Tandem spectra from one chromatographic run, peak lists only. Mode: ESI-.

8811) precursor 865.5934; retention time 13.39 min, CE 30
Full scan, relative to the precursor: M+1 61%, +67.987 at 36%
ms2 = {68.9945: 84, 102.1197: 71, 112.9846: 1000, 187.0974: 73, 313.8333: 87, 392.7603: 76, 408.8929: 69, 507.7517: 71, 621.0061: 77, 862.3935: 85}

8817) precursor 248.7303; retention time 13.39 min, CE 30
ms2 = {112.9844: 812, 154.9730: 1000}

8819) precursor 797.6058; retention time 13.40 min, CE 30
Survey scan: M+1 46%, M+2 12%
ms2 = {78.9577: 16, 112.9845: 34, 168.0425: 43, 224.0692: 23, 241.2173: 386, 287.2867: 33, 288.2928: 1000, 466.2941: 26}

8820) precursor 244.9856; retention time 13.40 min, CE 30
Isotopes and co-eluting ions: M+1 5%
ms2 = {68.9946: 12, 112.9844: 18, 118.9232: 79, 180.9888: 1000, 225.2216: 15}

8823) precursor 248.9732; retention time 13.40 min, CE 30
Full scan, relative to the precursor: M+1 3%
ms2 = {112.9846: 8, 154.9731: 11, 248.9734: 1000}

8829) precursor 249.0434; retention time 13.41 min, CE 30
ms2 = {112.9844: 875, 154.9729: 1000}

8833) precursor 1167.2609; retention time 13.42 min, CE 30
ms2 = {112.9844: 1000, 156.1671: 16, 210.1931: 21, 250.8014: 17, 319.3386: 24, 505.0825: 18, 510.1038: 18, 631.9098: 19, 751.7708: 17, 1071.2981: 22}

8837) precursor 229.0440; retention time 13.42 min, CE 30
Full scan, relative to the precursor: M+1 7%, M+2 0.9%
ms2 = {68.9945: 273, 112.9845: 1000, 182.9881: 11, 196.9155: 97}

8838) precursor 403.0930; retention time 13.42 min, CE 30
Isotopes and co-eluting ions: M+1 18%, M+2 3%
ms2 = {98.8861: 43, 100.9325: 627, 112.9848: 41, 115.9197: 1000, 131.8673: 40, 146.1691: 42, 158.9747: 722, 221.9962: 180, 286.7892: 43, 400.2139: 46}

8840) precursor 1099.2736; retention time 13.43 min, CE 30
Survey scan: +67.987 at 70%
ms2 = {91.0209: 611, 93.0002: 40, 149.0087: 335, 165.0401: 980, 223.0282: 1000, 224.8806: 32, 224.8916: 21, 239.0599: 58, 377.2582: 22, 430.2726: 20}

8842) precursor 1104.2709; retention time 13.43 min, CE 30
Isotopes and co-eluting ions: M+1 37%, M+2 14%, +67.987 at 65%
ms2 = {91.0209: 1000, 149.0085: 491, 165.0401: 763, 166.0398: 152, 167.0369: 262, 223.0280: 814, 224.0282: 200, 225.0249: 327, 225.1223: 125, 443.0193: 129}

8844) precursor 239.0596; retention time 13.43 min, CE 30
ms2 = {91.0209: 76, 195.1387: 12, 223.0282: 1000}

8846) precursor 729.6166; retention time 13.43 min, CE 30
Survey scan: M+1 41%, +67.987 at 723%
ms2 = {59.9337: 750, 60.0607: 761, 77.9669: 731, 98.1087: 869, 208.0706: 756, 353.1656: 775, 713.5127: 1000}

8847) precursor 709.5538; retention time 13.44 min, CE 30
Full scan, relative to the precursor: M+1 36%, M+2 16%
ms2 = {147.9035: 37, 196.0381: 57, 241.2175: 405, 272.2305: 35, 288.2928: 1000, 326.2075: 38, 519.0997: 43}

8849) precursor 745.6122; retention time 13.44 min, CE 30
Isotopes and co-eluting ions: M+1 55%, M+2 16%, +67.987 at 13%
ms2 = {60.9723: 969, 65.8948: 816, 111.9790: 1000, 137.0018: 899, 217.8675: 907, 272.0616: 908, 509.9641: 872, 644.0768: 878}

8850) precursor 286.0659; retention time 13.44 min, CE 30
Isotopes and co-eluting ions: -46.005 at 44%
ms2 = {68.9944: 259, 106.9850: 59, 112.9844: 1000, 147.8905: 24, 167.1579: 23, 183.9128: 106, 183.9208: 23, 203.8806: 26, 217.9785: 31, 223.1344: 72}

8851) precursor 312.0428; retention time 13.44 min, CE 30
ms2 = {63.8927: 25, 68.9945: 163, 112.9845: 1000, 169.8684: 30, 223.1143: 70, 223.1297: 53}

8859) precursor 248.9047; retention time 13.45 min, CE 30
ms2 = {112.9845: 785, 154.9729: 1000}

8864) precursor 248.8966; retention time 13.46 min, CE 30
ms2 = {112.9845: 816, 154.9729: 1000}

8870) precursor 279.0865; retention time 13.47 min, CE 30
ms2 = {61.9870: 175, 63.9233: 178, 118.9916: 406, 128.0093: 643, 215.1147: 1000, 243.1101: 792}

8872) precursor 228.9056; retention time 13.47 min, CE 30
ms2 = {68.9945: 270, 112.9845: 1000, 182.9880: 14, 196.9155: 136, 228.9056: 87}

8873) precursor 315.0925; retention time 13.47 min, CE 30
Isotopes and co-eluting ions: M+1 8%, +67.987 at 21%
ms2 = {68.9945: 241, 86.0442: 11, 91.0208: 24, 93.0178: 13, 112.9844: 1000, 154.9726: 19, 190.0123: 11, 201.0991: 11, 263.1436: 11, 281.1273: 12}

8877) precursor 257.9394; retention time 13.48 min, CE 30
ms2 = {99.9248: 10, 112.9844: 26, 115.9194: 16, 128.0091: 33, 128.9840: 11, 145.9406: 15, 212.9105: 16, 216.2700: 13, 224.1206: 28, 257.9392: 1000}

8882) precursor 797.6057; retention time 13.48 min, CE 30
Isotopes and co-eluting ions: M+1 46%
ms2 = {68.9945: 54, 112.9844: 91, 168.0424: 66, 218.7749: 12, 224.0690: 22, 241.2172: 393, 287.2867: 43, 288.2928: 1000, 466.2943: 28, 736.2463: 13}

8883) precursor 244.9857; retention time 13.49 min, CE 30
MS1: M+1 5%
ms2 = {112.9845: 18, 116.9277: 12, 118.9231: 118, 180.9888: 1000}

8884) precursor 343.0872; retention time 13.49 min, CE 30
ms2 = {68.9945: 289, 79.0086: 45, 112.9845: 1000, 170.0668: 39, 256.0487: 36}

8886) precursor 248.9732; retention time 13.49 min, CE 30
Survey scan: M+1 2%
ms2 = {112.9844: 6, 154.9729: 8, 221.7790: 5, 248.9733: 1000}

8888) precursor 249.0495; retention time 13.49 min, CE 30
ms2 = {112.9845: 699, 154.9729: 1000, 249.0456: 757}

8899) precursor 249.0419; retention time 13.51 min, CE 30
ms2 = {112.9845: 1000, 154.9728: 954}

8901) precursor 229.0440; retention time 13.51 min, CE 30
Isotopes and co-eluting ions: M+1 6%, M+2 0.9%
ms2 = {68.9945: 256, 102.9281: 11, 112.9845: 1000, 115.0502: 10, 182.9879: 13, 196.9154: 167}

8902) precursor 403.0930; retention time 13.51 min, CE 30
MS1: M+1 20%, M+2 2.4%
ms2 = {54.8990: 26, 70.8870: 28, 100.9324: 636, 112.9846: 62, 115.9196: 1000, 150.0906: 26, 158.9746: 617, 221.9796: 31, 221.9931: 145, 299.8710: 30}

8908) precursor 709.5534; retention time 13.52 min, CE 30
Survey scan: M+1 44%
ms2 = {72.0725: 11, 78.9578: 15, 140.0109: 57, 196.0376: 30, 241.2174: 360, 287.2866: 30, 288.2928: 1000, 438.2613: 12}

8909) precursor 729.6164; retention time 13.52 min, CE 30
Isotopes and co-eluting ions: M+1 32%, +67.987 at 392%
ms2 = {56.8956: 918, 63.9185: 829, 130.9742: 840, 161.8680: 902, 164.8503: 950, 321.2035: 942, 457.0623: 874, 538.2135: 930, 727.4249: 1000}

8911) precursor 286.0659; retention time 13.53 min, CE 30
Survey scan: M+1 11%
ms2 = {65.9106: 21, 68.9945: 222, 78.1117: 22, 106.9851: 52, 112.9845: 1000, 183.9124: 83, 204.1853: 20, 205.9430: 21, 217.9793: 53, 223.1283: 81}

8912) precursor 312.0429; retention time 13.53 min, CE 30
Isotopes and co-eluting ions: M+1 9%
ms2 = {68.9945: 150, 112.9845: 1000, 153.1621: 22, 201.9727: 19, 226.0210: 24, 228.2108: 24}

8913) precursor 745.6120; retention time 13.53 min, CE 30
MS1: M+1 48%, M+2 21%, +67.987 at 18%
ms2 = {151.1974: 553, 160.8039: 452, 169.8580: 420, 224.7710: 1000, 224.7821: 448, 436.3698: 424, 470.8870: 528, 578.3079: 492, 640.3668: 573, 648.3979: 490}

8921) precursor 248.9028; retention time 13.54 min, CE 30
ms2 = {112.9845: 742, 154.9730: 1000, 248.9013: 675}

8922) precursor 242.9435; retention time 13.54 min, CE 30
ms2 = {87.0552: 112, 112.9844: 335, 113.0344: 101, 115.0501: 127, 146.9601: 264, 148.9558: 110, 159.1243: 161, 174.9553: 587, 187.1194: 635, 215.1146: 1000}

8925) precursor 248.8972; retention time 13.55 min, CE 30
ms2 = {112.9845: 945, 154.9730: 1000}

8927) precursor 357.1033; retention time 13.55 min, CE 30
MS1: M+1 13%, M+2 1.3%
ms2 = {68.9945: 235, 112.9846: 1000}

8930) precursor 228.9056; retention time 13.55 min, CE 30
ms2 = {68.9945: 275, 102.9281: 11, 112.9845: 1000, 113.0344: 10, 182.9881: 15, 196.9155: 195, 228.9056: 120}

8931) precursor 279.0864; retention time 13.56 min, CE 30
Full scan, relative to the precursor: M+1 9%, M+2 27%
ms2 = {85.8649: 200, 112.9846: 229, 118.9916: 282, 128.0091: 1000, 194.9573: 251, 199.9372: 220, 215.1147: 986, 225.1134: 273, 243.1096: 695}

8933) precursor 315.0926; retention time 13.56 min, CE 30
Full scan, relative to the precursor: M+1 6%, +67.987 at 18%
ms2 = {65.9363: 11, 68.9945: 219, 91.0938: 11, 112.9845: 1000, 113.0343: 11, 145.9155: 10, 188.2031: 14, 224.8624: 11, 272.7804: 11, 279.2109: 12}

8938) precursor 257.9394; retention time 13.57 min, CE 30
ms2 = {58.0563: 10, 100.9325: 21, 112.9844: 29, 115.9194: 19, 128.0091: 42, 171.9553: 12, 212.9108: 29, 224.1137: 24, 249.8887: 12, 257.9392: 1000}

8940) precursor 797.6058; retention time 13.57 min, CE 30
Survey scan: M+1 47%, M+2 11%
ms2 = {68.9945: 54, 112.9844: 123, 168.0424: 34, 224.0697: 24, 224.7431: 31, 224.7552: 37, 241.2171: 348, 287.2865: 30, 288.2927: 1000, 466.2945: 21}

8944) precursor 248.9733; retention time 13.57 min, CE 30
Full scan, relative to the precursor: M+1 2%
ms2 = {112.9845: 5, 154.9731: 5, 248.9734: 1000}

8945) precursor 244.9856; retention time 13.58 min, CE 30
ms2 = {112.9845: 20, 116.9272: 14, 118.9231: 157, 180.9888: 1000, 224.8002: 26}

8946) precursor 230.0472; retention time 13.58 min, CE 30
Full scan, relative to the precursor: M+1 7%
ms2 = {68.9945: 337, 69.9979: 78, 99.9245: 14, 103.9283: 30, 112.9845: 1000, 113.9879: 408, 181.8967: 17, 185.9254: 20, 197.9157: 396, 224.7872: 20}

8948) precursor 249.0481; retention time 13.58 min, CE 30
ms2 = {112.9845: 898, 154.9730: 1000}

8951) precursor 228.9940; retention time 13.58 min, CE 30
ms2 = {68.9945: 272, 102.9281: 14, 112.9846: 1000, 115.0502: 10, 182.9879: 13, 196.9155: 192}

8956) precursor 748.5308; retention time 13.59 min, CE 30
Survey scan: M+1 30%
ms2 = {124.9126: 725, 322.3079: 822, 322.7993: 751, 327.2345: 985, 336.2675: 763, 349.0362: 838, 438.2998: 1000, 438.9112: 731, 573.5741: 837, 711.5353: 972}

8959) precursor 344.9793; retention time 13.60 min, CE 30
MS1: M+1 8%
ms2 = {53.0581: 89, 68.9945: 98, 112.9844: 128, 147.0327: 89, 157.1545: 71, 219.1301: 74, 222.1838: 394, 269.2075: 80, 280.9833: 1000, 299.2282: 85}

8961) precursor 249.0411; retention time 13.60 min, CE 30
ms2 = {112.9845: 833, 154.9731: 1000}

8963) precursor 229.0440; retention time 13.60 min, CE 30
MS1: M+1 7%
ms2 = {68.9945: 265, 102.9281: 14, 112.9845: 1000, 113.0344: 11, 115.0501: 10, 182.9883: 13, 196.9155: 203}

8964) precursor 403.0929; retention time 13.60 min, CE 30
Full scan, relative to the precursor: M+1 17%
ms2 = {100.9324: 788, 112.9845: 57, 113.0657: 39, 115.9196: 1000, 158.9747: 659, 179.0957: 28, 224.8875: 84, 281.8148: 30}

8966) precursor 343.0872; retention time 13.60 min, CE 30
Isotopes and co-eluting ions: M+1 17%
ms2 = {52.9204: 39, 68.9946: 311, 75.1031: 44, 112.9845: 1000, 193.8219: 58, 206.8974: 55, 225.1201: 50, 340.1091: 53}

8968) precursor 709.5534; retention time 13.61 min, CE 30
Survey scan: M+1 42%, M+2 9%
ms2 = {68.0495: 37, 79.8887: 39, 225.1114: 47, 241.2171: 407, 288.2929: 1000, 345.8301: 49, 638.6465: 43}

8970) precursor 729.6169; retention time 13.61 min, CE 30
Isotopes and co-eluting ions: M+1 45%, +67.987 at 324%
ms2 = {56.9347: 800, 63.9485: 812, 63.9670: 748, 64.0061: 622, 116.9229: 841, 119.8524: 717, 175.1903: 792, 242.8240: 769, 474.8593: 1000, 627.9266: 748}

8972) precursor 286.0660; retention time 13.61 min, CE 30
ms2 = {65.9812: 24, 66.0666: 21, 68.9945: 288, 106.8759: 20, 106.9853: 34, 112.9845: 1000, 177.2075: 21, 183.9129: 88, 217.9796: 35, 239.2635: 21}

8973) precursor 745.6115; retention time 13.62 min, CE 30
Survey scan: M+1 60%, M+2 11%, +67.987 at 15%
ms2 = {113.0089: 209, 144.0205: 253, 223.1284: 1000, 601.0947: 259}

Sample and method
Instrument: Thermo Q Exactive HF-X Orbitrap
Method: reversed phase C30, polarity switching
Run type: pooled QC
Sample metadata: sec fraction: QC Pool; sample source: Plasma VLDL Fraction; chromatography: Reversed phase; Thermo Accucore C30 (150 x 2.1 mm, 2.6 µm); material: Blood (plasma)
Data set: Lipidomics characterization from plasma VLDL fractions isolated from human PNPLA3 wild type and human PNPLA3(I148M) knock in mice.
